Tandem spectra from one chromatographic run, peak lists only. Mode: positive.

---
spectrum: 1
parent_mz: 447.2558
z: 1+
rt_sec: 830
peaks:
- [447.2555, 100]
- [258.8593, 16]
- [87.0452, 11]
- [324.9536, 10]
- [277.0988, 9]
- [232.0638, 9]
- [406.2791, 8]
- [146.0241, 7]
- [311.8128, 6]
- [202.1059, 5]
- [186.1827, 5]
- [419.3575, 4]
- [184.2026, 4]
- [317.1264, 3]
- [206.0983, 3]
- [401.7864, 3]
- [345.1599, 2]
- [228.0806, 2]

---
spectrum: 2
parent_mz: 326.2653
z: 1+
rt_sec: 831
peaks:
- [139.0749, 100]
- [172.0961, 72]
- [111.0773, 72]
- [135.0011, 57]
- [85.0828, 54]
- [308.2209, 51]
- [255.1768, 49]
- [326.2638, 47]
- [310.8218, 42]
- [245.0037, 41]
- [309.1577, 35]
- [176.0273, 31]
- [207.1363, 27]
- [234.1668, 24]
- [194.0910, 23]
- [110.0580, 21]
- [268.8713, 20]
- [265.3070, 13]

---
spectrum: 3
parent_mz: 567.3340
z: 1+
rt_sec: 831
peaks:
- [567.3347, 100]
- [364.8600, 11]
- [169.0602, 9]
- [484.8148, 7]
- [226.9488, 6]
- [441.0597, 6]
- [509.2360, 6]
- [516.2806, 6]
- [378.8312, 6]
- [403.8158, 6]
- [524.5463, 4]
- [177.1090, 4]
- [516.7780, 4]
- [500.9955, 4]
- [453.1718, 3]
- [504.8896, 3]
- [390.4428, 3]
- [522.7087, 3]

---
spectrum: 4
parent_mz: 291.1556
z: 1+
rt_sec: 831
peaks:
- [160.1341, 100]
- [176.0437, 50]
- [251.0590, 49]
- [136.0597, 48]
- [166.8918, 34]
- [98.9753, 33]
- [274.2108, 32]
- [247.0179, 29]
- [112.9662, 29]
- [107.0480, 28]
- [277.1405, 28]
- [185.0654, 21]
- [126.9675, 18]
- [291.1574, 14]
- [217.7970, 8]

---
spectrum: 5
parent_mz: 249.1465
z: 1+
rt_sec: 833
peaks:
- [173.8713, 100]
- [124.0821, 87]
- [97.0273, 75]
- [162.9854, 61]
- [139.0064, 58]
- [81.0423, 48]
- [233.1067, 46]
- [96.9948, 45]
- [131.0851, 37]
- [193.0804, 29]
- [174.9852, 26]
- [140.9077, 24]
- [124.1167, 10]
- [102.9961, 8]
- [109.0976, 6]
- [97.0683, 6]
- [139.0365, 6]
- [163.0202, 5]

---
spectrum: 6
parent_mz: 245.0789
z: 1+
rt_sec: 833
peaks:
- [73.0659, 100]
- [82.0141, 82]
- [202.1232, 63]
- [149.9765, 38]
- [136.0833, 36]
- [84.9574, 33]
- [157.0851, 22]
- [82.0516, 6]

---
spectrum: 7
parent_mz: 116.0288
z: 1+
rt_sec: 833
peaks:
- [70.0635, 100]
- [75.0259, 50]
- [60.9863, 16]
- [78.9404, 11]
- [75.0476, 8]
- [75.0628, 6]

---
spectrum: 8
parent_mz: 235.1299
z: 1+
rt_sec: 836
peaks:
- [202.1205, 100]
- [151.0059, 65]
- [70.9781, 53]
- [155.0668, 43]
- [135.0770, 41]
- [160.9895, 37]
- [105.0524, 37]
- [84.9587, 36]
- [134.9894, 33]
- [194.8589, 30]
- [86.9611, 25]
- [71.0488, 23]
- [157.0741, 13]
- [208.8187, 10]
- [108.0640, 7]
- [190.8451, 6]
- [202.1744, 6]

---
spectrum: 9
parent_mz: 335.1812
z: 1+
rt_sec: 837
peaks:
- [335.1826, 100]
- [95.0476, 73]
- [277.1701, 66]
- [319.1869, 53]
- [305.1671, 47]
- [125.0986, 45]
- [90.9762, 44]
- [164.0741, 42]
- [250.1136, 39]
- [199.0295, 39]
- [279.1149, 38]
- [142.0829, 38]
- [276.0541, 33]
- [218.8851, 31]
- [80.9459, 30]
- [64.9773, 30]
- [277.0939, 21]
- [291.1609, 19]

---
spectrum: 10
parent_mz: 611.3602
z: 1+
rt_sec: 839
peaks:
- [611.3599, 100]
- [514.7864, 12]
- [594.7250, 9]
- [549.6597, 8]
- [473.0607, 6]
- [457.1881, 6]
- [468.8495, 5]
- [385.0295, 5]
- [377.1891, 5]
- [578.6642, 5]
- [528.0849, 4]
- [586.9092, 3]
- [535.0110, 3]
- [472.2805, 3]
- [396.2538, 3]
- [547.7144, 3]
- [272.9464, 3]
- [426.1246, 3]

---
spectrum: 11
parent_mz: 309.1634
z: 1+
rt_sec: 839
peaks:
- [309.1670, 100]
- [191.1062, 46]
- [231.1697, 37]
- [279.1550, 35]
- [85.0298, 32]
- [162.8757, 31]
- [136.0749, 22]
- [89.0579, 21]
- [81.9587, 20]
- [253.1428, 16]
- [137.0559, 16]
- [196.9168, 14]
- [223.1282, 13]
- [207.1000, 9]
- [231.2086, 6]
- [73.0657, 5]
- [162.9358, 4]
- [223.1444, 4]

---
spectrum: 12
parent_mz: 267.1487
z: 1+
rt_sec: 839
peaks:
- [222.9103, 100]
- [114.0373, 92]
- [138.0974, 69]
- [153.0968, 67]
- [250.9127, 57]
- [181.9151, 47]
- [125.0926, 44]
- [108.1151, 35]
- [193.9043, 32]
- [145.0994, 29]
- [181.0834, 23]
- [190.9765, 22]
- [84.9573, 18]
- [252.9804, 10]
- [114.0704, 10]
- [250.9426, 9]
- [108.1475, 4]

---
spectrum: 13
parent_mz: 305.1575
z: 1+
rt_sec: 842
peaks:
- [305.1604, 100]
- [111.0122, 13]
- [287.2721, 9]
- [173.0970, 8]
- [118.0846, 7]
- [274.1102, 6]
- [161.8415, 6]
- [155.9435, 6]
- [244.2225, 5]
- [233.1119, 4]
- [128.0515, 4]
- [205.8990, 4]
- [289.1755, 4]
- [90.9735, 3]
- [250.1109, 3]
- [191.8441, 3]
- [267.2703, 3]
- [224.9012, 2]

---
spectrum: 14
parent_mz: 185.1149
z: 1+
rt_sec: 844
peaks:
- [100.9565, 100]
- [97.9905, 99]
- [130.1558, 88]
- [79.0127, 85]
- [96.9593, 65]
- [128.1423, 57]
- [98.9627, 47]
- [84.9573, 46]
- [106.9746, 43]
- [122.0065, 29]
- [81.0682, 26]
- [99.9697, 24]
- [164.8733, 22]
- [60.9365, 19]
- [79.0293, 15]
- [136.9826, 7]
- [98.0406, 7]
- [96.9894, 7]

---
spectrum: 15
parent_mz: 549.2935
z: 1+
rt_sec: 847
peaks:
- [549.2883, 100]
- [166.0875, 12]
- [459.7903, 10]
- [89.0598, 10]
- [288.9191, 9]
- [133.0869, 8]
- [531.9512, 6]
- [167.0933, 5]
- [117.0907, 4]
- [463.7430, 4]
- [473.1720, 4]
- [216.9182, 4]
- [354.9153, 3]
- [431.7181, 3]
- [400.6961, 3]
- [463.2414, 3]
- [368.0804, 3]
- [397.0838, 2]

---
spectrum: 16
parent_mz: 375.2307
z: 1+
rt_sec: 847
peaks:
- [89.0590, 100]
- [96.0513, 60]
- [90.9751, 35]
- [275.2045, 30]
- [113.0574, 26]
- [201.0139, 21]
- [227.0407, 20]
- [148.9649, 15]
- [263.1214, 13]
- [231.0969, 12]
- [245.1490, 11]
- [164.1059, 10]
- [81.0726, 9]
- [123.1153, 7]
- [307.3468, 7]
- [262.1311, 6]
- [185.1897, 6]
- [270.8312, 6]

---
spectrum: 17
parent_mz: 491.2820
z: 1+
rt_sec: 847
peaks:
- [491.2821, 100]
- [82.9438, 18]
- [329.1480, 13]
- [204.0038, 12]
- [344.8700, 11]
- [268.9688, 11]
- [114.0350, 11]
- [286.8809, 10]
- [381.7701, 10]
- [461.2470, 9]
- [310.0649, 9]
- [237.0480, 8]
- [245.0764, 7]
- [317.0770, 7]
- [357.1480, 6]
- [198.9292, 6]
- [449.2093, 5]
- [278.8902, 4]

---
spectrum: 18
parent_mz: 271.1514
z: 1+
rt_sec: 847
peaks:
- [271.1476, 100]
- [141.0222, 68]
- [240.1206, 66]
- [145.0987, 64]
- [213.1601, 50]
- [124.1114, 49]
- [79.0515, 20]
- [149.0954, 20]
- [153.8664, 16]
- [238.1555, 16]
- [141.0620, 7]
- [240.1708, 6]
- [213.2057, 4]
- [154.9190, 3]
- [213.2211, 3]

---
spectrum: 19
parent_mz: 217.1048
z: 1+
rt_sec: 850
peaks:
- [91.0560, 100]
- [138.0217, 87]
- [111.0430, 66]
- [136.9295, 64]
- [84.0778, 61]
- [137.0957, 51]
- [93.9716, 50]
- [101.0473, 47]
- [170.0419, 40]
- [217.1053, 33]
- [90.9133, 32]
- [77.0369, 31]
- [160.0411, 26]
- [89.0236, 24]
- [188.1427, 24]
- [114.0373, 23]
- [64.0678, 9]
- [111.0723, 8]

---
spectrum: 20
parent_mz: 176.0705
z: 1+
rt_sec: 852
peaks:
- [98.0215, 100]
- [176.0738, 57]
- [70.0273, 45]
- [157.0890, 43]
- [80.0485, 43]
- [74.9313, 39]
- [137.0404, 39]
- [92.0348, 30]
- [132.9026, 29]
- [107.0589, 26]
- [135.1586, 11]
- [70.0960, 11]
- [141.8855, 8]
- [99.0249, 8]
- [137.0623, 7]
- [91.0573, 6]
- [134.8914, 6]
- [157.1532, 4]

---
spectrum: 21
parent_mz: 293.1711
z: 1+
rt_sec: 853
peaks:
- [293.1707, 100]
- [223.0917, 41]
- [165.0505, 27]
- [82.9458, 23]
- [219.1007, 16]
- [275.1602, 16]
- [233.1517, 9]
- [175.8197, 5]
- [150.0005, 5]
- [162.9859, 3]
- [207.0716, 2]
- [261.7305, 2]

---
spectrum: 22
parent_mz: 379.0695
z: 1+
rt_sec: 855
peaks:
- [204.0057, 100]
- [238.0277, 24]
- [324.2704, 12]
- [133.0583, 11]
- [215.1245, 11]
- [69.0688, 8]
- [89.0582, 8]
- [305.1328, 8]
- [191.0652, 6]
- [241.1052, 6]
- [132.0107, 6]
- [181.0813, 6]
- [71.9828, 6]
- [227.1175, 6]
- [239.0857, 5]
- [82.9439, 5]
- [239.0297, 5]
- [337.2337, 5]

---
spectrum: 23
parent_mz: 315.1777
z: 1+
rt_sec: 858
peaks:
- [315.1766, 100]
- [117.0906, 38]
- [138.0614, 37]
- [111.0801, 32]
- [84.9588, 30]
- [306.8898, 20]
- [180.8942, 20]
- [271.1551, 16]
- [257.1516, 16]
- [215.1389, 14]
- [127.9617, 13]
- [280.2675, 8]
- [270.9801, 7]
- [138.0903, 7]
- [176.0719, 6]
- [147.0455, 4]
- [194.8680, 4]
- [138.1067, 3]

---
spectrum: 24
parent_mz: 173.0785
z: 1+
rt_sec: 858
peaks:
- [96.9607, 100]
- [98.0224, 82]
- [70.0275, 72]
- [86.9511, 54]
- [154.9734, 49]
- [95.0839, 47]
- [124.9670, 38]
- [112.9900, 28]
- [86.0597, 28]
- [147.0847, 23]
- [97.9693, 20]
- [85.9453, 18]
- [101.9368, 16]
- [115.9360, 8]
- [135.0614, 7]
- [146.8539, 6]
- [129.9480, 5]
- [96.9962, 4]

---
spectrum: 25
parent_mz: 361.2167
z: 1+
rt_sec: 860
peaks:
- [361.2180, 100]
- [107.0815, 17]
- [296.8718, 11]
- [300.2033, 11]
- [295.8198, 10]
- [286.2762, 8]
- [90.9761, 8]
- [193.0844, 6]
- [275.0868, 6]
- [265.0426, 6]
- [347.2902, 5]
- [215.1237, 5]
- [100.1323, 4]
- [345.2051, 4]
- [80.9470, 3]
- [298.8062, 3]
- [242.2441, 3]
- [352.2215, 3]

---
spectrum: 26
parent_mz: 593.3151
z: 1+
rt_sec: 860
peaks:
- [593.3121, 100]
- [136.0605, 15]
- [89.0570, 15]
- [527.1752, 12]
- [303.0906, 12]
- [532.0212, 11]
- [446.8155, 10]
- [558.2412, 10]
- [83.0475, 10]
- [310.1964, 9]
- [547.9994, 8]
- [560.9127, 8]
- [498.9952, 7]
- [388.8673, 6]
- [561.9083, 4]
- [576.6561, 4]
- [552.5090, 3]
- [333.2467, 3]

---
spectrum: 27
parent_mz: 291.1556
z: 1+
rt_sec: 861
peaks:
- [291.1589, 100]
- [126.0565, 76]
- [197.0272, 69]
- [276.1608, 62]
- [119.0841, 56]
- [101.0583, 29]
- [275.1567, 27]
- [111.0792, 25]
- [160.1328, 22]
- [176.1991, 17]
- [197.0797, 7]
- [260.1298, 6]
- [133.9799, 4]
- [119.1447, 3]

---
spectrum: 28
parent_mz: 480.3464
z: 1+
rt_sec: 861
peaks:
- [480.3511, 100]
- [345.9724, 25]
- [89.0602, 24]
- [90.9743, 20]
- [238.8817, 16]
- [367.1522, 14]
- [220.9581, 14]
- [217.0804, 13]
- [451.2942, 12]
- [477.1975, 11]
- [390.1911, 10]
- [452.3002, 9]
- [353.1248, 8]
- [445.7924, 8]
- [377.7896, 8]
- [255.9466, 7]
- [279.1535, 7]
- [407.2287, 7]

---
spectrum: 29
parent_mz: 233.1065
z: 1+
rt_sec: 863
peaks:
- [103.0127, 100]
- [233.1048, 80]
- [71.0492, 79]
- [192.9416, 69]
- [165.9775, 65]
- [189.0438, 62]
- [101.0619, 59]
- [119.0884, 44]
- [122.0906, 18]
- [189.0785, 8]
- [119.1181, 7]

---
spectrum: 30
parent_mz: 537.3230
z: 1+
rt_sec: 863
peaks:
- [537.3206, 100]
- [489.7585, 18]
- [80.9473, 17]
- [73.0286, 16]
- [128.9504, 15]
- [202.9318, 15]
- [399.2135, 15]
- [470.8395, 12]
- [376.8363, 11]
- [223.0943, 11]
- [212.0812, 10]
- [525.8871, 8]
- [98.9198, 8]
- [502.7904, 7]
- [336.9229, 7]
- [289.9250, 6]
- [409.2368, 6]
- [423.1978, 5]

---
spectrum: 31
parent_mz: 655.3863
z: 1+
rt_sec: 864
peaks:
- [655.3905, 100]
- [546.7471, 14]
- [461.9163, 10]
- [163.0699, 7]
- [564.1864, 7]
- [542.9938, 7]
- [480.7357, 5]
- [489.9567, 5]
- [437.1486, 4]
- [609.2400, 4]
- [427.2487, 4]
- [360.8008, 4]
- [576.2141, 3]
- [145.0566, 2]
- [388.2261, 2]
- [346.3326, 1]
- [227.0849, 1]
- [502.6975, 1]

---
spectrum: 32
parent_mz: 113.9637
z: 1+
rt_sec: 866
peaks:
- [70.0655, 100]
- [72.9360, 49]
- [67.9349, 38]
- [67.9568, 4]

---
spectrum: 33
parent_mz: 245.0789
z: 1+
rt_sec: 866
peaks:
- [188.9051, 100]
- [81.0692, 98]
- [226.7774, 31]
- [175.0915, 21]
- [199.0961, 20]
- [84.0292, 12]
- [81.0958, 7]
- [81.1118, 7]
- [228.2869, 7]
- [220.9560, 6]
- [188.9760, 4]

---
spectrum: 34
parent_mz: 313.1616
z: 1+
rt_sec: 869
peaks:
- [83.0097, 100]
- [207.0340, 78]
- [123.0405, 61]
- [193.1203, 61]
- [313.1607, 56]
- [200.9091, 52]
- [212.1624, 51]
- [207.0989, 51]
- [142.9795, 49]
- [88.0779, 42]
- [254.8680, 42]
- [89.0606, 38]
- [179.1032, 30]
- [215.1255, 30]
- [137.0974, 18]
- [303.0673, 13]
- [103.9647, 8]
- [212.2013, 8]

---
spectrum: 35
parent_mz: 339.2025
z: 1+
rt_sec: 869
peaks:
- [274.1108, 100]
- [85.0644, 99]
- [115.0735, 89]
- [182.8570, 74]
- [267.1169, 43]
- [280.1635, 42]
- [269.1344, 36]
- [235.1041, 35]
- [210.1139, 34]
- [129.0647, 28]
- [281.1302, 26]
- [80.9490, 21]
- [242.2462, 21]
- [243.2495, 20]
- [245.8707, 19]
- [191.8577, 19]
- [202.8497, 18]
- [216.1012, 13]

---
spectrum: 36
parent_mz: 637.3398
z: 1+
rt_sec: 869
peaks:
- [637.3381, 100]
- [604.3371, 32]
- [502.9029, 17]
- [397.0332, 13]
- [159.0881, 13]
- [469.8203, 13]
- [477.8037, 10]
- [619.0271, 10]
- [372.9760, 9]
- [460.8391, 7]
- [630.8378, 5]
- [523.8145, 5]
- [522.2047, 4]
- [552.7380, 3]
- [603.8268, 3]
- [608.0568, 2]
- [397.0837, 2]
- [523.7243, 2]

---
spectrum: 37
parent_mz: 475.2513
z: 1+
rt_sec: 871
peaks:
- [475.2517, 100]
- [73.0265, 3]
- [287.1432, 3]
- [89.0601, 2]
- [273.9486, 2]
- [90.0633, 2]
- [350.9122, 2]
- [273.0318, 2]
- [90.9765, 2]
- [440.8360, 1]
- [226.9040, 1]
- [473.7438, 1]
- [404.3780, 1]
- [363.8156, 1]
- [443.2745, 1]
- [379.7234, 1]
- [371.8000, 1]
- [459.0114, 1]

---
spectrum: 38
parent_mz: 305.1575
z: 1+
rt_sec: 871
peaks:
- [305.1575, 100]
- [269.1705, 13]
- [162.0880, 10]
- [198.0666, 7]
- [133.0434, 6]
- [90.9737, 5]
- [245.1518, 5]
- [289.1404, 5]
- [237.1072, 4]
- [263.8815, 1]

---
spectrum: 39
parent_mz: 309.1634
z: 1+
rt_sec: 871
peaks:
- [151.0987, 100]
- [281.0093, 80]
- [250.8992, 74]
- [210.0873, 62]
- [251.0797, 59]
- [279.1605, 58]
- [97.0644, 41]
- [219.0974, 40]
- [183.1163, 33]
- [249.1440, 27]
- [90.9743, 26]
- [252.0145, 24]
- [237.0720, 23]
- [249.1096, 11]
- [269.0364, 11]
- [251.1242, 7]
- [85.0948, 6]
- [250.9423, 5]

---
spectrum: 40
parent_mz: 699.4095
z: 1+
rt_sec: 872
peaks:
- [699.4111, 100]
- [232.0796, 20]
- [537.7659, 12]
- [679.8121, 11]
- [660.3610, 10]
- [527.7893, 8]
- [557.1683, 8]
- [516.8381, 6]
- [600.8528, 6]
- [488.2703, 5]
- [543.9950, 5]
- [496.8499, 4]
- [587.9391, 4]
- [513.1977, 4]
- [648.0099, 4]
- [652.3439, 4]
- [697.3866, 3]
- [585.0980, 3]

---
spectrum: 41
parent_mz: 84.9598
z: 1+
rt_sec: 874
peaks:
- [60.9301, 100]
- [71.5355, 16]

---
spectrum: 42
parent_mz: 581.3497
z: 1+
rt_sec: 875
peaks:
- [581.3493, 100]
- [274.9388, 9]
- [275.1209, 8]
- [467.1794, 8]
- [312.0573, 6]
- [131.0696, 6]
- [506.2037, 6]
- [567.6180, 5]
- [288.8602, 5]
- [178.1120, 5]
- [242.9254, 5]
- [448.7762, 4]
- [536.7292, 4]
- [451.8537, 3]
- [551.0060, 3]
- [365.2491, 3]
- [468.9189, 3]
- [563.6655, 3]

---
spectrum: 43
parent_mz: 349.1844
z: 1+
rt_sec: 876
peaks:
- [349.1856, 100]
- [121.0609, 25]
- [187.1099, 23]
- [255.1347, 21]
- [158.9641, 20]
- [189.0508, 18]
- [85.0645, 16]
- [161.0970, 14]
- [276.0540, 12]
- [275.1595, 11]
- [319.1848, 11]
- [331.1886, 9]
- [284.8762, 9]
- [165.8843, 8]
- [236.9355, 8]
- [331.2856, 7]
- [295.2625, 7]
- [337.9987, 6]

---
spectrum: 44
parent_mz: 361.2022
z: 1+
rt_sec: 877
peaks:
- [90.9771, 100]
- [136.0066, 46]
- [280.7067, 28]
- [105.0721, 26]
- [215.0897, 25]
- [361.1978, 24]
- [84.9585, 24]
- [283.1704, 21]
- [274.8756, 21]
- [261.1282, 20]
- [233.1120, 20]
- [127.0350, 18]
- [283.1183, 16]
- [242.2471, 14]
- [258.8971, 12]
- [323.3045, 11]
- [80.9461, 11]
- [226.2484, 10]

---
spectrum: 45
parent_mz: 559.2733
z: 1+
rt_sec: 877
peaks:
- [559.2709, 100]
- [545.2581, 29]
- [538.7563, 19]
- [133.0873, 16]
- [177.0600, 13]
- [97.0281, 11]
- [520.7649, 10]
- [60.0521, 9]
- [445.8234, 9]
- [399.8589, 8]
- [411.2077, 8]
- [137.0542, 8]
- [462.9474, 8]
- [457.8009, 8]
- [373.8625, 7]
- [380.1598, 7]
- [175.0920, 7]
- [185.1171, 6]

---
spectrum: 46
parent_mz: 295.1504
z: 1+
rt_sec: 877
peaks:
- [165.0896, 100]
- [240.0397, 76]
- [170.9210, 69]
- [69.0702, 49]
- [143.0278, 48]
- [179.1034, 46]
- [179.0636, 31]
- [121.0927, 28]
- [125.8301, 22]
- [125.0611, 20]
- [265.1418, 20]
- [82.0334, 18]
- [163.9317, 15]
- [214.9263, 15]
- [208.1266, 13]
- [210.9268, 12]
- [241.0931, 12]
- [95.1141, 11]

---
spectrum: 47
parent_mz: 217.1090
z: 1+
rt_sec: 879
peaks:
- [155.0679, 100]
- [96.0863, 56]
- [111.0431, 46]
- [164.1154, 33]
- [143.1616, 30]
- [199.1850, 25]
- [161.0936, 24]
- [116.8353, 21]
- [94.0271, 8]
- [117.1255, 7]
- [80.9491, 7]
- [96.1213, 4]
- [199.2094, 4]

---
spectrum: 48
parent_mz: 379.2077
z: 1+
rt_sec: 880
peaks:
- [379.2083, 100]
- [335.1794, 99]
- [278.2112, 88]
- [279.1566, 84]
- [316.7968, 72]
- [207.9220, 63]
- [195.0578, 61]
- [335.1367, 58]
- [124.9553, 43]
- [362.1914, 43]
- [90.9753, 41]
- [243.1359, 41]
- [221.8145, 39]
- [242.8428, 39]
- [185.8876, 32]
- [317.1603, 31]
- [293.1323, 30]
- [288.8055, 29]

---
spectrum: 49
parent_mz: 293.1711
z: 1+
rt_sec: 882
peaks:
- [235.1256, 100]
- [293.1698, 97]
- [160.1341, 83]
- [84.9587, 69]
- [191.1044, 65]
- [90.9772, 64]
- [172.8622, 47]
- [277.2270, 46]
- [161.8879, 41]
- [180.1358, 36]
- [76.0219, 31]
- [194.8583, 28]
- [139.0711, 24]
- [291.2032, 21]
- [235.8176, 15]
- [275.2179, 15]
- [84.9754, 15]
- [235.1715, 8]

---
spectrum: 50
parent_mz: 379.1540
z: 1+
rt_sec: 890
peaks:
- [81.0338, 100]
- [114.0907, 96]
- [321.2441, 64]
- [221.1388, 59]
- [107.9643, 54]
- [189.0172, 49]
- [323.2663, 45]
- [361.1572, 40]
- [148.0447, 38]
- [322.2486, 38]
- [181.1377, 37]
- [319.1831, 37]
- [106.0822, 36]
- [258.9193, 31]
- [334.9063, 29]
- [288.8285, 26]
- [280.3433, 23]
- [290.1725, 23]

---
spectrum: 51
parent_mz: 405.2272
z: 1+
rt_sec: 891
peaks:
- [405.2278, 100]
- [82.9442, 20]
- [251.1234, 19]
- [138.0547, 19]
- [388.1795, 17]
- [328.8957, 16]
- [149.0566, 15]
- [136.9303, 14]
- [349.1673, 12]
- [231.1347, 11]
- [193.0826, 10]
- [220.1303, 10]
- [357.8228, 10]
- [179.0410, 9]
- [293.0318, 9]
- [186.9142, 9]
- [181.0482, 8]
- [215.1213, 8]

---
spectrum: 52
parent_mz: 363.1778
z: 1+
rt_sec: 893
peaks:
- [363.1768, 100]
- [305.1235, 6]
- [86.0964, 5]
- [203.0498, 4]
- [345.2760, 3]
- [256.9031, 3]
- [215.0559, 2]
- [329.2011, 2]
- [187.0893, 2]
- [323.0438, 2]
- [276.9640, 2]
- [316.3341, 2]
- [291.1624, 2]
- [321.1168, 1]
- [251.0869, 1]
- [239.0878, 1]
- [316.8786, 1]
- [301.2833, 1]

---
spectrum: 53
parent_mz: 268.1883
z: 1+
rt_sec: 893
peaks:
- [189.0216, 100]
- [83.0836, 36]
- [197.0807, 31]
- [131.0840, 30]
- [137.0973, 27]
- [236.1605, 24]
- [81.0691, 24]
- [160.9157, 21]
- [145.0325, 20]
- [195.0977, 19]
- [83.0098, 15]
- [167.0909, 14]
- [185.8835, 12]
- [224.9144, 8]
- [236.9050, 4]
- [188.0307, 4]

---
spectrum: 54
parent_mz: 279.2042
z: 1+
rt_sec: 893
peaks:
- [279.2028, 100]
- [71.0859, 66]
- [219.1002, 58]
- [263.2038, 42]
- [222.1181, 38]
- [222.9198, 34]
- [218.1317, 27]
- [261.8292, 26]
- [249.1485, 25]
- [82.0582, 23]
- [133.1001, 19]
- [209.9984, 17]
- [227.9191, 11]
- [82.9806, 11]
- [227.1015, 9]
- [207.0934, 9]
- [227.1971, 9]
- [82.0796, 4]

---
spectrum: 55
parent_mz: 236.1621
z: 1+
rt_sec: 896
peaks:
- [98.9739, 100]
- [95.0837, 84]
- [175.1224, 77]
- [186.8769, 63]
- [89.0598, 55]
- [90.9744, 52]
- [103.0371, 48]
- [121.0101, 44]
- [104.9826, 39]
- [159.8905, 31]
- [221.0542, 23]
- [158.9518, 21]
- [150.9663, 20]
- [147.1005, 16]
- [95.1104, 10]
- [195.0372, 7]
- [91.0163, 5]
- [155.0546, 5]

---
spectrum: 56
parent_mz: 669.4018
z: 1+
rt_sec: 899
peaks:
- [669.4023, 100]
- [421.2198, 10]
- [398.9214, 5]
- [328.9835, 5]
- [334.1454, 5]
- [625.9989, 5]
- [534.9937, 4]
- [585.3256, 4]
- [228.2729, 4]
- [654.7327, 3]
- [607.7134, 3]
- [383.1432, 3]
- [631.6422, 3]
- [431.5059, 2]
- [586.2258, 2]
- [627.1730, 2]
- [652.7123, 2]
- [433.1183, 2]

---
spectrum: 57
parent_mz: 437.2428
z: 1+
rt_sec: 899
peaks:
- [239.1051, 100]
- [161.1152, 81]
- [266.1134, 81]
- [295.1535, 79]
- [405.2245, 77]
- [227.1691, 76]
- [309.1310, 74]
- [220.0416, 66]
- [209.0733, 65]
- [286.8831, 64]
- [123.0409, 60]
- [188.9140, 51]
- [333.1672, 47]
- [247.0979, 43]
- [377.1932, 36]
- [162.9902, 35]
- [290.1263, 33]
- [223.0970, 30]

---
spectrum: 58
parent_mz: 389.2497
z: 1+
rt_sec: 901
peaks:
- [389.2506, 100]
- [147.1163, 6]
- [211.1850, 5]
- [296.2867, 5]
- [81.0713, 5]
- [232.8512, 4]
- [223.1917, 4]
- [387.2068, 3]
- [310.1644, 3]
- [312.8692, 3]
- [310.2891, 2]
- [258.9076, 2]
- [343.1016, 2]
- [349.1797, 2]
- [357.2180, 2]
- [155.0664, 2]
- [384.9222, 1]
- [249.2739, 1]

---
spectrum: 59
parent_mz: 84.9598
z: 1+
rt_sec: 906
peaks:
- [60.9860, 100]
- [61.0111, 10]

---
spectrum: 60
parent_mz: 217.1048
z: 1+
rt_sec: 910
peaks:
- [217.1053, 100]
- [183.1153, 69]
- [67.0550, 57]
- [110.9747, 26]
- [180.9179, 19]
- [67.0766, 7]
- [183.1698, 3]

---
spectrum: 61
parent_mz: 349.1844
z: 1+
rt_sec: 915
peaks:
- [349.1843, 100]
- [282.9035, 14]
- [89.0579, 13]
- [207.0955, 11]
- [291.1221, 9]
- [64.9783, 8]
- [233.0964, 8]
- [314.8761, 7]
- [229.8570, 6]
- [123.0389, 6]
- [247.1595, 5]
- [164.0787, 4]
- [89.0778, 3]
- [213.1261, 3]
- [206.1183, 2]
- [253.2147, 1]
- [334.1687, 1]
- [130.9662, 1]

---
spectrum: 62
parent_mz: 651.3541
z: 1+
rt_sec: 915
peaks:
- [651.3559, 100]
- [314.9086, 6]
- [64.9770, 6]
- [264.9265, 5]
- [606.8121, 5]
- [90.9758, 5]
- [242.9218, 4]
- [409.1205, 4]
- [380.8423, 3]
- [408.8402, 3]
- [518.8414, 2]
- [634.3102, 2]
- [561.8650, 2]
- [521.0110, 2]
- [491.4899, 2]
- [520.7775, 2]
- [404.8239, 2]
- [580.5723, 1]

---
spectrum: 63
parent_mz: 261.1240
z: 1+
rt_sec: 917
peaks:
- [165.8777, 100]
- [198.9072, 68]
- [147.0229, 51]
- [129.0137, 27]
- [207.1785, 8]

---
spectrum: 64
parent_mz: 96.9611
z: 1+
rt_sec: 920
peaks:
- [82.0663, 100]
- [62.9631, 95]
- [80.9717, 55]
- [80.0843, 17]
- [82.1081, 5]
- [73.8846, 4]

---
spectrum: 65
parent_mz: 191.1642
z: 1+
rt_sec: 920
peaks:
- [119.0163, 100]
- [84.9547, 86]
- [60.9855, 75]
- [135.0420, 54]
- [109.0613, 29]
- [174.0930, 25]
- [85.0561, 22]
- [61.0008, 14]
- [133.1035, 9]
- [119.0650, 7]
- [84.9927, 7]
- [166.0996, 6]

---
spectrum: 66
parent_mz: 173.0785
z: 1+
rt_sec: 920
peaks:
- [146.0821, 100]
- [74.9322, 32]
- [73.0656, 26]
- [92.9016, 23]
- [62.9265, 21]
- [72.9383, 20]
- [100.9313, 20]
- [96.9604, 17]
- [101.9386, 16]
- [131.9329, 14]
- [96.9791, 4]

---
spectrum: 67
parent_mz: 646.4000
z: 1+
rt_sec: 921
peaks:
- [133.0846, 100]
- [646.3914, 100]
- [611.3588, 96]
- [303.1771, 88]
- [259.1522, 82]
- [215.1258, 79]
- [229.0991, 68]
- [630.8510, 58]
- [136.0591, 43]
- [443.0533, 39]
- [630.4163, 39]
- [617.9499, 29]
- [512.7987, 27]
- [89.0581, 27]
- [261.1031, 26]
- [217.1362, 22]
- [607.9028, 22]
- [613.3763, 22]

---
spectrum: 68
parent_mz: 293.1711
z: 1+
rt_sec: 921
peaks:
- [90.9758, 100]
- [293.1713, 88]
- [84.9593, 51]
- [150.0865, 41]
- [195.0600, 41]
- [123.1142, 33]
- [277.1396, 31]
- [155.9949, 20]
- [168.0294, 18]
- [237.1440, 18]
- [221.8537, 17]
- [173.1314, 15]
- [160.1341, 15]
- [139.0692, 10]
- [277.2066, 10]
- [276.9922, 10]
- [91.0131, 9]
- [252.1673, 6]

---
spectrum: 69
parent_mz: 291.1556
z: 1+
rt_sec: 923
peaks:
- [160.1344, 100]
- [246.2234, 92]
- [191.0212, 85]
- [205.1554, 82]
- [123.0394, 78]
- [187.8774, 71]
- [276.3152, 66]
- [219.0604, 56]
- [275.1250, 49]
- [202.1081, 46]
- [83.9477, 44]
- [221.2411, 20]
- [275.1597, 12]
- [126.9195, 9]
- [249.7808, 8]
- [219.1071, 6]
- [252.0375, 5]
- [221.2114, 5]

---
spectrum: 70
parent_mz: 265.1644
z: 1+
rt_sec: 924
peaks:
- [236.1618, 100]
- [129.0892, 91]
- [84.9596, 90]
- [207.1351, 79]
- [122.0682, 58]
- [236.1897, 22]
- [129.1121, 21]
- [98.0682, 21]
- [87.9597, 16]
- [84.9828, 16]
- [207.8050, 8]
- [129.1434, 6]

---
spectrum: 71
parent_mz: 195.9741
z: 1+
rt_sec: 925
peaks:
- [119.9418, 100]
- [132.9967, 97]
- [132.0132, 74]
- [195.9726, 63]
- [130.9997, 48]
- [134.0077, 45]
- [72.0893, 44]
- [105.0021, 37]
- [118.9324, 36]
- [194.0106, 33]
- [101.9310, 28]
- [84.9368, 27]
- [106.0652, 26]
- [113.9402, 24]
- [91.0522, 22]
- [98.9585, 15]
- [181.0903, 14]
- [94.9650, 12]

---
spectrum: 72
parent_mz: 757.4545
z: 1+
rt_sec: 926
peaks:
- [757.4562, 100]
- [499.1447, 11]
- [134.0914, 10]
- [487.7803, 9]
- [653.6543, 8]
- [554.0635, 7]
- [637.8441, 7]
- [90.9773, 7]
- [547.1446, 7]
- [748.9407, 6]
- [672.9209, 4]
- [618.1111, 4]
- [659.5504, 4]
- [628.9823, 3]
- [754.5511, 3]
- [699.4118, 3]
- [694.7621, 3]
- [613.2528, 3]

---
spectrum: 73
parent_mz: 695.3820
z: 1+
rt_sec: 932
peaks:
- [695.3779, 100]
- [190.0195, 15]
- [228.9548, 13]
- [560.8116, 12]
- [354.8919, 10]
- [618.0497, 9]
- [508.0695, 9]
- [474.8589, 8]
- [631.9792, 8]
- [125.1140, 7]
- [608.2809, 6]
- [449.1743, 6]
- [514.8262, 5]
- [680.3130, 5]
- [424.8936, 5]
- [604.8649, 4]
- [286.8332, 4]
- [251.1467, 4]

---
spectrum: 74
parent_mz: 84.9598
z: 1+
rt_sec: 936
peaks:
- [60.9868, 100]
- [66.7919, 16]
- [61.0196, 7]

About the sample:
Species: Homo sapiens
Acquired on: 6540 Q-TOF LC/MS
Time: 16 h
Treatment: unstimulated control
Material: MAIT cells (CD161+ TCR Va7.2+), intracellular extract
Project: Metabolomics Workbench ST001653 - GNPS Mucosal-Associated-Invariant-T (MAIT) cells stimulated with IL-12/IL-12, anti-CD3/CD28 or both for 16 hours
